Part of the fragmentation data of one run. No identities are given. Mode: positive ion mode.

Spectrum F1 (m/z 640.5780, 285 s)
223.053:3 336.182:3 454.128:5 455.130:5 510.191:16 511.194:25 566.253:6 567.256:23 622.316:5 623.317:100

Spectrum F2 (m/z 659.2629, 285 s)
223.053:10 224.056:10 280.119:8 454.127:18 455.130:22 510.191:33 511.192:66 567.255:23 623.316:74 659.266:100

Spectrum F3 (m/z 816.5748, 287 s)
184.073:12 196.145:2 433.155:4 453.123:3 509.184:12 565.245:6 621.310:97 643.291:4 722.429:100 816.574:64

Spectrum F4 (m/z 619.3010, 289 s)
223.052:9 224.055:6 272.208:4 280.118:4 454.127:10 509.180:11 510.187:43 566.249:73 566.452:100 570.250:7

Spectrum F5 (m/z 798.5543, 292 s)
184.073:30 391.284:6 579.536:4 694.401:10 780.556:100 798.566:74

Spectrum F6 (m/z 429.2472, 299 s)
149.023:31 275.165:5 279.153:5 391.288:4 413.268:100 419.316:21 419.351:11 429.242:18

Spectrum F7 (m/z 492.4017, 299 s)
102.128:100 377.223:11 404.356:21 419.245:27 436.347:12 446.371:70 464.384:49 475.288:32 478.383:30 481.408:24

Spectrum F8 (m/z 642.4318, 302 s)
105.069:9 385.297:9 431.389:15 458.424:7 505.352:8 610.475:22 625.327:8 625.412:100 625.449:9 642.435:47

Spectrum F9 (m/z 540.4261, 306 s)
369.309:4 400.346:5 400.380:5 403.362:5 428.392:26 445.375:14 446.365:16 446.400:27 463.379:38 540.425:100

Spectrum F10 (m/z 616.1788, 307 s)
417.368:1 428.387:2 463.378:5 498.145:4 498.171:3 540.428:17 557.164:19 571.343:2 599.429:2 616.174:100

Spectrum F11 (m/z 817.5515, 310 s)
163.111:6 184.073:47 219.174:10 576.271:8 632.333:16 675.543:100 688.396:30 744.459:10 800.518:4 817.550:48

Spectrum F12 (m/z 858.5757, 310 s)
219.173:8 576.269:12 632.336:19 673.517:23 675.539:23 688.396:37 744.464:10 800.526:8 817.547:60 858.574:100

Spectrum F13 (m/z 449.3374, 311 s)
59.063:100 149.024:37 167.035:8 279.158:10 391.284:63 419.173:8 436.255:3 436.342:62 436.379:6 449.339:53

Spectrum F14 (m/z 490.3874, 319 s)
100.112:32 149.024:100 150.025:49 151.040:33 191.067:21 209.082:25 352.352:38 391.286:86 393.296:32 490.388:52

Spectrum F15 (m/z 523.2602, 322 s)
107.049:4 131.085:11 149.022:12 159.021:10 159.080:48 167.033:4 215.084:10 391.285:29 436.344:33 523.263:100

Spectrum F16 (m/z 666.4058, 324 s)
415.181:3 621.346:100 643.327:47

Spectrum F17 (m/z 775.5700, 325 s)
184.073:25 621.341:2 754.509:2 754.542:23 772.551:100 775.573:35

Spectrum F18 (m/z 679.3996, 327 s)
59.062:7 340.358:8 385.296:2 519.365:4 533.351:2 621.346:7 653.443:93 670.469:34 679.391:100

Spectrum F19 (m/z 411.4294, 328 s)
168.036:4 327.284:5 352.356:12 371.308:7 387.122:5 388.233:7 388.358:100 411.428:17

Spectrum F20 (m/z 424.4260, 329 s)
59.063:91 239.152:9 301.255:7 352.360:21 388.352:100 407.351:6 411.285:17 411.355:11 411.433:13 424.431:13

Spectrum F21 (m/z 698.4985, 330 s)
119.085:5 184.073:48 653.441:10 656.171:5 689.558:100 698.499:33

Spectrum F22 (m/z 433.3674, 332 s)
127.076:8 163.146:6 165.090:5 166.096:6 289.286:6 307.301:14 413.267:23 415.362:7 431.378:100 433.370:48

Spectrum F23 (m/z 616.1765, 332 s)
363.170:4 429.374:32 431.379:3 447.346:12 475.300:8 492.404:12 492.441:31 498.154:5 557.168:18 616.179:100

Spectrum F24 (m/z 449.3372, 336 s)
59.062:100 59.084:2 139.111:4 149.026:3 150.024:2 203.128:34 315.178:3 315.255:14 427.381:15 444.371:4

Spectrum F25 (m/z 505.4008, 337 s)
59.063:100 467.354:8 478.363:14 478.395:41 485.119:9 485.302:29 485.342:33 485.369:38 485.426:26 505.397:61

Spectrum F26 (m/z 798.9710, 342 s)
149.022:10 184.072:46 219.174:67 383.142:13 391.283:35 439.202:38 495.264:32 551.326:57 784.525:23 784.582:100

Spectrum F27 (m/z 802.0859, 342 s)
203.143:4 219.174:100 220.177:43 729.468:3 784.528:8 785.531:23

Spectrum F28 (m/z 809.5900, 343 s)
184.072:4 807.513:100 809.586:13

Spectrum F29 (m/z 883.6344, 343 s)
100.113:4 447.172:2 782.566:4 807.513:10 809.521:17 809.586:12 871.489:3 871.613:100 871.693:4 883.634:95

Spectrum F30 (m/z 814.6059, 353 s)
184.073:18 756.553:100 803.605:9 806.569:3 814.605:20

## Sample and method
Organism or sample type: Mus musculus
Preparation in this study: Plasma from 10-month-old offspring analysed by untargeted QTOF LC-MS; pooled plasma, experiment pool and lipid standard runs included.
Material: plasma
Time: 10 months
Treatment: maternal control diet plus BPA
Project: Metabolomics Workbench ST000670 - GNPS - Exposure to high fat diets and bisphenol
